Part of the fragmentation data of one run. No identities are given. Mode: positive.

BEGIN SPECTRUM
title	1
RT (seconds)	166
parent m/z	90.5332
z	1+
56.9655 [100.0]; 62.0146 [1.2]; 70.0132 [8.1]; 74.9761 [1.1]; 75.0610 [1.3];
79.0185 [8.0]
END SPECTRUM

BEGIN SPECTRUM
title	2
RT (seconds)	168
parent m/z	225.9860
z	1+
56.9655 [6.2]; 84.9603 [100.0]; 97.9918 [4.6]; 102.9706 [10.9]; 116.0022 [6.3];
118.9861 [1.9]; 120.9810 [1.8]; 134.0125 [3.5]; 136.9965 [5.8]; 143.9968 [17.5];
146.9807 [1.4]; 155.0070 [2.0]; 162.0074 [35.3]; 164.9913 [5.6]; 180.0179 [2.6];
192.9863 [2.9]; 202.9704 [1.9]; 220.9810 [7.3]
END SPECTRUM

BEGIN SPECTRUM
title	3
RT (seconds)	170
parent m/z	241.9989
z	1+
68.9827 [3.1]; 80.9677 [1.7]; 82.9834 [5.1]; 84.9602 [12.1]; 98.9782 [30.7];
108.9623 [3.2]; 116.9886 [30.8]; 126.9728 [15.2]; 134.9989 [19.4]; 144.9832 [25.6];
154.9675 [4.3]; 162.9937 [29.3]; 172.9781 [14.5]; 182.9624 [2.2]; 190.9887 [29.0];
200.9730 [31.0]; 218.9481 [3.5]; 218.9836 [100.0]
END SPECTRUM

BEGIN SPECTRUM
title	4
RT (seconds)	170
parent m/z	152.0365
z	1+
68.0171 [1.2]; 69.9836 [3.8]; 70.9803 [100.0]; 82.0144 [2.3]; 83.0151 [2.0];
84.0119 [74.0]; 87.9940 [3.3]; 88.9908 [71.8]; 100.0247 [1.7]; 101.0255 [1.4];
102.0223 [59.3]; 107.0011 [19.6]; 111.0098 [1.0]; 112.0066 [39.6]; 120.0326 [5.2];
129.0202 [1.5]; 130.0170 [96.0]; 148.0273 [5.1]
END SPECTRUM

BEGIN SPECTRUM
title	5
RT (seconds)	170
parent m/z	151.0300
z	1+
68.9828 [40.2]; 69.9836 [100.0]; 82.0143 [19.8]; 83.0152 [70.0]; 83.0175 [10.3];
86.9932 [20.4]; 87.9940 [53.7]; 100.0247 [11.9]; 101.0256 [43.7]; 101.0280 [6.8];
105.0037 [4.7]; 106.0044 [12.2]; 110.0090 [6.6]; 111.0098 [39.9]; 111.0123 [6.2];
119.0359 [3.4]; 128.0194 [14.8]; 129.0200 [68.5]
END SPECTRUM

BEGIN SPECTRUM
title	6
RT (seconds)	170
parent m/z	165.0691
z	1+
56.9655 [9.0]; 60.9583 [6.6]; 60.9959 [2.5]; 84.0119 [12.1]; 84.9602 [4.0];
88.9531 [51.7]; 101.0256 [4.0]; 102.0223 [100.0]; 106.9635 [9.3]; 119.9732 [6.2];
120.0327 [53.9]; 124.9739 [2.9]; 125.0381 [4.3]; 128.9783 [3.9]; 138.0431 [10.2];
143.0484 [6.8]; 147.9897 [2.9]; 148.0273 [7.6]
END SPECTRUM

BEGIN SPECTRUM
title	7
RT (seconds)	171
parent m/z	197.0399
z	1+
56.9654 [2.6]; 68.9828 [22.5]; 82.0143 [14.7]; 84.9603 [1.0]; 86.9932 [30.9];
100.0248 [37.4]; 105.0036 [26.4]; 110.0089 [12.2]; 118.0351 [8.0]; 123.0140 [2.2];
128.0194 [100.0]; 132.9659 [1.1]; 146.0298 [14.1]; 151.0353 [2.6]
END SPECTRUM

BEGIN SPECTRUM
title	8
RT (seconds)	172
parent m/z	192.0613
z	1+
68.9828 [51.1]; 82.0144 [35.4]; 86.9932 [34.4]; 100.0247 [31.0]; 105.0036 [12.2];
110.0090 [35.3]; 118.0351 [2.6]; 128.0194 [100.0]; 132.9028 [1.2]; 146.0298 [6.8];
151.0352 [2.1]
END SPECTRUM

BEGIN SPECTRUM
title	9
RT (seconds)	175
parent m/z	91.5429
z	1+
50.0474 [1.6]; 55.0152 [1.9]; 56.9655 [6.0]; 58.0144 [1.9]; 58.9615 [9.6];
60.0449 [2.2]; 62.0245 [8.1]; 71.0298 [26.9]; 74.9341 [1.8]; 80.0349 [18.5];
81.0303 [2.2]; 82.0144 [100.0]; 83.0152 [3.6]
END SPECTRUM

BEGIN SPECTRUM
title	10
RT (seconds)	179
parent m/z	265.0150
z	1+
56.9654 [2.0]; 68.9828 [2.3]; 86.9932 [1.7]; 98.9758 [1.5]; 98.9782 [7.8];
116.9886 [18.7]; 126.9728 [3.1]; 134.9990 [38.0]; 144.9832 [12.9]; 153.0096 [7.0];
162.9939 [43.8]; 172.9782 [8.1]; 190.9888 [39.6]; 200.9731 [25.0]; 218.9837 [100.0];
237.0283 [1.7]; 241.9995 [1.9]; 255.0387 [1.6]
END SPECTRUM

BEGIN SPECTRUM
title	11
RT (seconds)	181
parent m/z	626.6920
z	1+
122.9248 [97.4]; 206.8859 [100.0]; 222.9882 [9.3]; 290.8471 [10.1]
END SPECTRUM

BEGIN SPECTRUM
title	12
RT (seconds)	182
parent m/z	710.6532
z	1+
122.9248 [87.2]; 206.8859 [100.0]; 222.9882 [9.5]; 290.8473 [19.0]
END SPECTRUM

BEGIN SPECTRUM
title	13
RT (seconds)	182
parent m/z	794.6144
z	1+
122.9248 [90.7]; 206.8859 [100.0]; 207.0144 [1.2]; 222.9882 [16.9]; 247.9125 [1.1];
290.8471 [35.0]; 306.9504 [2.1]
END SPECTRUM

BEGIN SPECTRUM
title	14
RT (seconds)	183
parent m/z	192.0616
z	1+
56.9655 [4.6]; 68.9828 [18.8]; 82.0144 [11.7]; 84.9603 [2.6]; 86.9932 [29.4];
98.9758 [1.8]; 100.0248 [40.8]; 105.0036 [31.2]; 110.0090 [8.6]; 116.0194 [1.9];
118.0351 [11.5]; 123.0140 [4.5]; 128.0195 [100.0]; 144.0141 [2.3]; 146.0299 [17.3];
151.0353 [2.6]; 164.0229 [1.8]; 174.0248 [1.7]
END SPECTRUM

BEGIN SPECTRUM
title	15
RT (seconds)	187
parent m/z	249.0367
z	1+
70.9984 [6.1]; 82.9983 [6.2]; 86.9932 [8.9]; 101.0088 [91.1]; 113.0087 [15.7];
119.0192 [100.0]; 129.0034 [56.2]; 131.0190 [26.2]; 143.0190 [53.5]; 147.0139 [81.9];
155.0190 [15.2]; 159.0139 [14.8]; 161.0296 [24.0]; 171.0138 [6.3]; 173.0295 [13.3];
177.0243 [5.9]; 189.0245 [50.2]; 221.0508 [8.0]
END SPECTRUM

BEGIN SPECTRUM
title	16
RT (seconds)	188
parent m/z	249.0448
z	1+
86.9932 [7.3]; 98.9848 [20.7]; 100.9888 [10.6]; 101.0088 [63.5]; 113.0087 [14.4];
119.0192 [100.0]; 129.0034 [41.7]; 131.0191 [25.0]; 143.0189 [41.8]; 147.0138 [61.6];
155.0189 [21.9]; 159.0138 [18.2]; 161.0297 [23.2]; 173.0293 [14.7]; 189.0245 [33.4];
207.0351 [7.2]; 221.0504 [7.8]; 249.0454 [24.0]
END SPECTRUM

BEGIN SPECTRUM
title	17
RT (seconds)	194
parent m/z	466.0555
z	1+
55.9548 [3.6]; 56.9454 [3.4]; 72.0974 [3.2]; 123.9410 [4.1]; 185.0421 [17.0];
203.0526 [33.0]; 217.0669 [8.1]; 217.0753 [6.8]; 278.3355 [3.7]; 365.1053 [100.0];
381.0788 [8.5]; 434.1128 [3.8]
END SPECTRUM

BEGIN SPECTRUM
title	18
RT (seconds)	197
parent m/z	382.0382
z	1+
55.0549 [4.1]; 76.9223 [4.2]; 121.0079 [3.9]; 136.0619 [13.0]; 148.0617 [25.6];
159.0233 [4.5]; 168.0453 [4.3]; 170.0039 [6.6]; 184.0406 [3.7]; 185.9986 [9.8];
187.0178 [5.1]; 218.0283 [5.7]; 219.9863 [100.0]; 220.0239 [31.5]; 220.1193 [37.2];
280.0252 [3.8]; 331.2842 [3.9]; 382.0389 [31.5]
END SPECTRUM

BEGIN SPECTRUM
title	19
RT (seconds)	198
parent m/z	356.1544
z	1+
55.0549 [12.1]; 57.0580 [1.1]; 72.0814 [100.0]; 118.0865 [42.1]
END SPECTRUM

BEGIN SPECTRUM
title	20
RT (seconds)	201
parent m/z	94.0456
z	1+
62.0245 [22.5]; 65.0572 [1.0]; 67.0298 [1.5]; 71.0297 [100.0]; 78.1031 [1.1];
80.0349 [6.3]; 82.0142 [1.4]
END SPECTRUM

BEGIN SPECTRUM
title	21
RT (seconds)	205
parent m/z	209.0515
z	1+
56.9656 [2.3]; 67.0548 [3.3]; 81.0704 [4.6]; 84.9601 [3.0]; 85.1071 [2.4];
85.9727 [9.3]; 91.0547 [3.7]; 103.9833 [24.7]; 105.0701 [2.3]; 109.0650 [2.3];
115.9585 [2.1]; 121.9937 [90.8]; 126.9989 [2.6]; 140.0040 [33.4]; 145.0094 [100.0];
163.0200 [41.2]; 168.0251 [3.9]; 188.9095 [2.0]
END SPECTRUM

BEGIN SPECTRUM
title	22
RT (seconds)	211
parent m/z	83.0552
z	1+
52.0612 [3.6]; 52.2922 [3.2]; 53.8762 [3.0]; 56.0502 [100.0]; 57.2658 [2.9];
64.2601 [3.0]; 69.7335 [3.3]; 70.1836 [3.0]
END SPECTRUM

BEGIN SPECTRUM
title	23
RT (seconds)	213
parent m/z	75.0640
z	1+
56.2815 [4.2]; 57.0454 [74.2]; 57.0535 [42.7]; 58.0294 [100.0]; 58.0739 [9.9];
58.1144 [4.7]; 60.9030 [4.9]; 61.7433 [4.3]; 61.7564 [4.3]; 75.0640 [47.8]
END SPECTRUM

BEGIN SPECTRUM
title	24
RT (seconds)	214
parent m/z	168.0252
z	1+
69.0706 [5.2]; 84.9603 [8.5]; 85.0514 [1.3]; 85.9729 [4.6]; 103.9832 [18.4];
121.9937 [100.0]; 122.0968 [1.2]; 126.0664 [4.1]; 126.0775 [13.3]; 126.9992 [3.2];
130.9820 [3.5]; 140.0040 [40.7]; 140.0299 [1.2]; 140.0706 [2.0]; 145.0094 [75.0];
150.0550 [1.5]; 163.0200 [30.9]; 168.0258 [1.4]
END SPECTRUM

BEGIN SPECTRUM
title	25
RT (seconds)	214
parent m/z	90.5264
50.0478 [4.1]; 56.9655 [100.0]; 70.0132 [5.4]; 79.0184 [15.7]; 88.9639 [4.7]
END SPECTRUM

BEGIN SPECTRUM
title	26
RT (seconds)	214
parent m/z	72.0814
53.0392 [1.6]; 55.0185 [1.6]; 55.0549 [49.6]; 56.0501 [1.2]; 57.0580 [16.2];
72.0814 [100.0]
END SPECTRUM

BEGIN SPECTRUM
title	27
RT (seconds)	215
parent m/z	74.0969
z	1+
55.3318 [5.0]; 56.0501 [100.0]; 57.0342 [17.8]; 57.0706 [12.9]; 58.2707 [5.7];
65.5992 [4.7]; 69.1850 [6.7]; 69.7157 [5.2]; 69.7549 [5.4]; 74.0970 [57.7]
END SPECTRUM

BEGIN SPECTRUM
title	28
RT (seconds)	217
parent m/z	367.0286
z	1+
56.9655 [100.0]; 70.9810 [23.3]; 98.9758 [78.8]; 116.9862 [36.7]; 124.9549 [12.6];
142.9652 [13.1]; 143.0017 [10.9]; 158.9964 [10.7]; 160.9758 [10.6]; 172.9757 [11.0];
174.9914 [15.6]; 188.9705 [21.8]; 190.9866 [19.1]; 202.9865 [16.6]; 212.9705 [13.3];
218.0661 [11.4]; 230.9813 [35.9]; 263.0074 [25.2]
END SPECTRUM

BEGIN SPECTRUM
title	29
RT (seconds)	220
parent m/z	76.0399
58.0295 [34.6]; 58.0658 [14.8]; 59.0498 [11.6]; 76.0399 [100.0]
END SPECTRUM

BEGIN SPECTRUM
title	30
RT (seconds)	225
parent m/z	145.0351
57.0343 [1.3]; 60.0451 [1.5]; 60.9872 [8.9]; 62.9297 [5.4]; 71.0498 [2.4];
75.0267 [17.2]; 78.9976 [13.4]; 81.0341 [1.3]; 85.0290 [3.3]; 86.0605 [3.1];
93.0371 [32.6]; 97.0080 [33.2]; 99.0037 [4.6]; 99.0445 [8.0]; 104.0089 [2.1];
121.9663 [7.9]; 122.0195 [100.0]; 127.0391 [1.6]
END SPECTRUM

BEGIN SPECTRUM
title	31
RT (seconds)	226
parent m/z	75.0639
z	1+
56.9655 [14.4]; 57.0454 [62.5]; 57.0535 [23.5]; 58.0294 [100.0]; 58.0532 [5.2];
58.0739 [6.1]; 60.1889 [3.1]; 62.7939 [2.9]; 63.0200 [2.8]; 71.4569 [2.7]
END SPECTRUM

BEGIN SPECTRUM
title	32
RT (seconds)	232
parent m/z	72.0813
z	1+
53.0393 [2.7]; 55.0185 [1.3]; 55.0549 [68.8]; 56.0502 [2.5]; 57.0580 [20.0];
72.0814 [100.0]
END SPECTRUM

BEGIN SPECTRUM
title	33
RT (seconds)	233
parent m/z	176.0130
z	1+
56.9654 [2.9]; 60.9871 [5.0]; 62.9905 [3.0]; 69.0706 [2.6]; 78.9976 [34.8];
81.0010 [6.5]; 84.9602 [5.7]; 96.0813 [3.5]; 97.0081 [100.0]; 102.9707 [1.5];
106.9923 [33.2]; 120.0239 [2.8]; 125.0027 [99.4]; 138.0342 [2.3]; 148.0186 [3.1];
158.0029 [24.2]; 166.0289 [1.5]; 176.0135 [12.9]
END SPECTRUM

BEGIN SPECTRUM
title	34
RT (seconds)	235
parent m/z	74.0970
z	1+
50.2872 [2.5]; 51.4559 [3.3]; 56.0502 [70.5]; 57.0342 [17.9]; 57.0705 [33.3];
59.0576 [3.2]; 61.3100 [2.6]; 62.1288 [3.0]; 62.1674 [3.0]; 72.0134 [3.2];
74.0970 [100.0]
END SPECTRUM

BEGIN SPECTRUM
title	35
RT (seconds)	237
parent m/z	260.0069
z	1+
56.9655 [100.0]; 84.9602 [8.7]; 100.9914 [19.1]; 110.9756 [13.2]; 119.0016 [9.2];
128.9861 [16.4]; 137.0190 [6.4]; 144.9808 [11.3]; 146.9964 [23.4]; 162.9912 [18.3];
165.0069 [20.0]; 165.0137 [7.2]; 172.9429 [8.3]; 172.9757 [12.6]; 190.9530 [6.8];
190.9862 [53.4]; 208.9968 [72.5]; 219.8542 [7.6]
END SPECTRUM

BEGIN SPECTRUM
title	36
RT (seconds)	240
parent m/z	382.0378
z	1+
52.9444 [5.3]; 56.9655 [18.4]; 57.0538 [5.3]; 80.0228 [6.0]; 98.9758 [12.6];
148.0619 [21.9]; 165.9785 [6.5]; 185.9993 [7.5]; 217.8794 [11.5]; 217.8865 [7.8];
219.9862 [100.0]; 220.1193 [42.7]; 340.3470 [6.6]; 347.7217 [7.0]; 382.0389 [41.2]
END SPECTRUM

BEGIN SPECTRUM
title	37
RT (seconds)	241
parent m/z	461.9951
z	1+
56.9655 [97.2]; 88.9373 [12.1]; 98.9758 [89.5]; 102.9529 [11.7]; 116.9861 [35.4];
134.9788 [26.0]; 155.9791 [18.5]; 173.9895 [13.5]; 188.0053 [85.9]; 206.0158 [30.5];
219.9862 [28.1]; 230.0157 [19.3]; 237.9878 [27.3]; 246.0106 [39.0]; 261.9878 [13.7];
264.0211 [100.0]; 279.9983 [20.9]; 382.0395 [38.4]
END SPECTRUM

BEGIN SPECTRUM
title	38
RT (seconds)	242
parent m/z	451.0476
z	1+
56.9654 [29.3]; 66.0165 [4.3]; 98.9758 [17.2]; 116.9862 [11.6]; 147.1826 [4.1];
168.0038 [4.4]; 200.9706 [13.5]; 205.0018 [5.2]; 218.9812 [38.4]; 236.9920 [10.7];
272.9906 [5.2]; 276.1578 [4.0]; 281.1516 [4.4]; 300.9868 [11.5]; 318.9976 [5.3];
402.2511 [4.4]; 427.0594 [3.8]; 451.0482 [100.0]
END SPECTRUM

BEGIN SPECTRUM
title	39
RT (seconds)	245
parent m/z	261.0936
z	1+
56.9654 [7.8]; 84.9602 [4.2]; 86.9932 [3.1]; 117.0399 [9.1]; 119.0191 [4.0];
132.9583 [4.1]; 135.0500 [3.0]; 139.0004 [3.2]; 145.0344 [8.4]; 169.0106 [21.1];
171.0265 [4.0]; 189.0247 [4.6]; 201.0369 [8.5]; 203.0034 [4.7]; 211.0214 [10.0];
229.0318 [100.0]; 243.0476 [26.6]; 261.0942 [89.0]
END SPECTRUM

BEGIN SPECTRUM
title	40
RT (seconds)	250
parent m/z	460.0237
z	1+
101.0087 [10.3]; 119.0191 [17.1]; 131.0190 [13.8]; 140.0556 [16.4]; 142.0713 [7.6];
158.0662 [10.3]; 186.0433 [29.5]; 204.0538 [58.6]; 217.0380 [9.4]; 218.0279 [52.1];
220.0487 [10.2]; 228.0540 [7.3]; 236.0258 [16.7]; 244.0486 [13.8]; 262.0592 [100.0];
278.0363 [9.0]; 364.0909 [11.0]; 380.0816 [27.1]
END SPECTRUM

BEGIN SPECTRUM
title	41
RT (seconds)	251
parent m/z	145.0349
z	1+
56.9654 [3.4]; 60.0451 [1.6]; 60.9871 [9.3]; 62.9297 [4.5]; 71.0497 [4.9];
75.0266 [22.0]; 78.9976 [14.6]; 85.0288 [2.5]; 86.0605 [2.0]; 93.0371 [35.4];
97.0080 [32.3]; 99.0036 [4.0]; 99.0444 [11.6]; 104.0090 [2.7]; 111.0022 [2.0];
121.9663 [6.0]; 122.0194 [100.0]; 127.0392 [2.9]
END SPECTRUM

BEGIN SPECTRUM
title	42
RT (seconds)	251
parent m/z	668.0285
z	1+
56.9655 [70.3]; 88.9373 [16.8]; 97.9679 [18.9]; 98.9757 [88.1]; 116.9861 [35.8];
185.9896 [30.3]; 201.0128 [12.1]; 202.0208 [56.0]; 204.0000 [11.6]; 220.0312 [21.9];
244.0314 [30.2]; 260.0261 [58.0]; 276.0035 [14.6]; 278.0367 [100.0]; 294.0142 [21.8];
320.0474 [15.6]; 396.0452 [17.7]; 476.0023 [23.5]
END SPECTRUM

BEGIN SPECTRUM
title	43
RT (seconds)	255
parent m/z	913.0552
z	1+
98.9758 [26.7]; 172.9428 [12.7]; 185.9895 [22.2]; 188.0055 [15.1]; 194.0160 [29.0];
202.0210 [62.7]; 206.0155 [14.3]; 220.0320 [17.7]; 233.9929 [29.6]; 234.0020 [32.8];
236.0267 [14.2]; 252.0034 [46.0]; 281.9777 [31.2]; 299.9881 [29.4]; 313.9491 [17.9];
331.9601 [30.7]; 396.0550 [100.0]; 476.0020 [26.6]
END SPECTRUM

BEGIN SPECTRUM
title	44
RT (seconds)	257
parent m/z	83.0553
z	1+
55.7036 [4.3]; 56.0502 [100.0]; 59.1183 [4.1]; 62.7355 [4.3]; 63.2619 [4.4];
67.0298 [4.5]; 69.5782 [4.9]; 71.3627 [4.1]; 72.0286 [5.6]; 72.3681 [4.3];
77.3990 [5.3]; 80.1899 [4.1]
END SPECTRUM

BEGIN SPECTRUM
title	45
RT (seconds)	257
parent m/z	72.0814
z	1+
53.0393 [1.3]; 55.0185 [2.1]; 55.0549 [43.7]; 56.0502 [1.1]; 57.0580 [14.8];
72.0814 [100.0]
END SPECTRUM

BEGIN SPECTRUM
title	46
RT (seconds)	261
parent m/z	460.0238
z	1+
101.0087 [9.7]; 119.0192 [14.5]; 131.0191 [12.4]; 140.0556 [14.9]; 158.0663 [9.1];
186.0434 [27.7]; 204.0540 [50.6]; 217.0380 [11.0]; 218.0280 [28.4]; 220.0488 [9.0];
236.0259 [15.2]; 244.0487 [12.6]; 262.0593 [100.0]; 278.0365 [8.1]; 346.0800 [7.5];
362.0576 [8.3]; 364.0908 [10.0]; 380.0820 [15.6]
END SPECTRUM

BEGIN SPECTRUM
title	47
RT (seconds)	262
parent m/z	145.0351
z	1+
53.0393 [2.0]; 56.9655 [2.6]; 60.9871 [12.6]; 62.9297 [5.5]; 71.0497 [4.0];
75.0267 [16.2]; 78.9976 [15.3]; 81.0340 [1.8]; 84.9602 [2.8]; 85.0290 [2.0];
86.0606 [1.8]; 93.0371 [28.8]; 97.0080 [34.4]; 99.0444 [11.2]; 104.0091 [2.0];
121.9663 [6.6]; 122.0195 [100.0]; 127.0392 [3.1]
END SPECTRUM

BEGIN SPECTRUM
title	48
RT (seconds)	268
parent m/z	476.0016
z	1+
56.9655 [72.8]; 88.9373 [13.9]; 97.9680 [11.7]; 98.9758 [75.8]; 116.9861 [32.4];
118.9477 [10.9]; 134.9966 [11.3]; 185.9896 [23.9]; 202.0209 [51.2]; 220.0313 [14.5];
233.9930 [9.9]; 234.0021 [16.6]; 244.0314 [24.3]; 252.0033 [13.3]; 260.0262 [62.3];
276.0032 [9.4]; 278.0368 [100.0]; 396.0550 [14.5]
END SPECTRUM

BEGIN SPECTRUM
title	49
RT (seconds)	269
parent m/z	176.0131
60.9871 [5.1]; 62.9907 [2.2]; 63.0028 [1.6]; 78.9976 [32.4]; 81.0011 [5.3];
96.0812 [2.5]; 97.0081 [100.0]; 106.9923 [31.7]; 120.0239 [2.0]; 125.0028 [93.3];
130.0081 [1.1]; 138.0342 [1.5]; 148.0184 [2.5]; 158.0029 [22.9]; 166.0290 [1.2];
176.0135 [12.8]
END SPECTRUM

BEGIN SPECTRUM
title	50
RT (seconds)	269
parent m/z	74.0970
53.0028 [0.9]; 56.0502 [33.3]; 57.0342 [11.6]; 57.0706 [30.7]; 74.0970 [100.0]
END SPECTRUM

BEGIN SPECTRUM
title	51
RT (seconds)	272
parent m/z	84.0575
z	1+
56.0501 [14.1]; 84.0562 [100.0]
END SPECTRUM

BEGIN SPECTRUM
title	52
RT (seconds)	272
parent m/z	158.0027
54.9476 [1.8]; 56.9655 [2.7]; 60.9871 [5.7]; 63.0028 [3.9]; 67.0549 [2.1];
70.9425 [2.3]; 74.0244 [1.5]; 78.9976 [36.6]; 95.0496 [1.2]; 95.0860 [1.7];
97.0080 [100.0]; 106.9923 [31.2]; 111.9686 [4.2]; 112.0760 [2.0]; 113.0600 [1.2];
125.0027 [89.0]; 129.9791 [1.5]; 158.0029 [1.7]
END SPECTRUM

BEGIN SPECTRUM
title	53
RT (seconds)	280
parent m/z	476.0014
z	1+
56.9655 [84.8]; 88.9374 [17.3]; 97.9680 [14.1]; 98.9758 [84.6]; 116.9861 [36.5];
118.9476 [11.7]; 185.9896 [23.2]; 194.0159 [9.6]; 202.0209 [57.3]; 204.0001 [10.5];
220.0312 [17.1]; 234.0021 [12.5]; 244.0314 [22.0]; 252.0035 [15.6]; 260.0262 [67.6];
278.0369 [100.0]; 294.0139 [9.5]; 396.0543 [9.2]
END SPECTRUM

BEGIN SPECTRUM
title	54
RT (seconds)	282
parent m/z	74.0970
53.0029 [0.7]; 56.0502 [28.1]; 57.0342 [10.6]; 57.0706 [31.2]; 71.0496 [0.6];
74.0971 [100.0]
END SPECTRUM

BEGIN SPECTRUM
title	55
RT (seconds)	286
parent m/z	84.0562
56.0502 [14.3]; 67.0297 [0.6]; 84.0562 [100.0]
END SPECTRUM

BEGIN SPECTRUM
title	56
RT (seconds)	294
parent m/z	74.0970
53.0029 [0.8]; 56.0501 [27.8]; 57.0342 [9.2]; 57.0705 [31.1]; 59.9038 [0.6];
71.0226 [0.6]; 71.9655 [0.6]; 74.0970 [100.0]
END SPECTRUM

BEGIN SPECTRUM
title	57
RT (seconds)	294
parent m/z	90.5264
50.0753 [1.1]; 56.9655 [100.0]; 65.9531 [1.1]; 70.0131 [5.0]; 79.0184 [8.7];
88.0237 [1.9]
END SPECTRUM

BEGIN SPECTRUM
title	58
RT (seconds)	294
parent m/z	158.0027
54.9476 [3.3]; 56.9655 [1.7]; 60.9871 [3.5]; 63.0028 [2.6]; 67.0548 [1.8];
70.0658 [1.8]; 70.9424 [4.4]; 74.0242 [1.9]; 78.9976 [28.6]; 88.9528 [1.6];
95.0860 [1.6]; 97.0080 [100.0]; 106.9923 [26.9]; 111.9686 [6.8]; 112.0759 [1.6];
125.0027 [82.0]; 129.9789 [2.7]; 158.0028 [2.0]
END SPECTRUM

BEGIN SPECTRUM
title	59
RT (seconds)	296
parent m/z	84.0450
56.0501 [20.4]; 56.9260 [1.1]; 56.9654 [1.2]; 64.0603 [1.0]; 84.0450 [100.0]
END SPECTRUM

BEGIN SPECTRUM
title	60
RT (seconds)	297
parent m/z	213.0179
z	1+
55.0549 [4.9]; 56.9655 [7.3]; 69.0705 [3.0]; 70.0657 [2.6]; 75.0267 [2.8];
79.0548 [3.3]; 81.0705 [3.6]; 84.9603 [100.0]; 88.0762 [6.7]; 93.0703 [3.3];
102.9706 [12.4]; 120.9811 [4.3]; 125.9865 [5.2]; 143.9968 [15.9]; 158.9898 [5.2];
168.9744 [7.1]; 174.9850 [15.3]; 184.9694 [7.5]
END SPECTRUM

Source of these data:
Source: Arabidopsis thaliana
Instrument: Q Exactive
Study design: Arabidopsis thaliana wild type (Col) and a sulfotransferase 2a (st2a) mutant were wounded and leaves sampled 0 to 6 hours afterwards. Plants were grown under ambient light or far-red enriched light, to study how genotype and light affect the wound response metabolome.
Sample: time: 1 h after wounding; method: C18 reverse phase, positive ESI, Q Exactive; material: leaves; setting: ambient light; extract: methanol-water (1:1); treatment: wounding; genotype: sulfotransferase 2a mutant
Project: Athaliana WT mutant 0-6h positive mode
MassIVE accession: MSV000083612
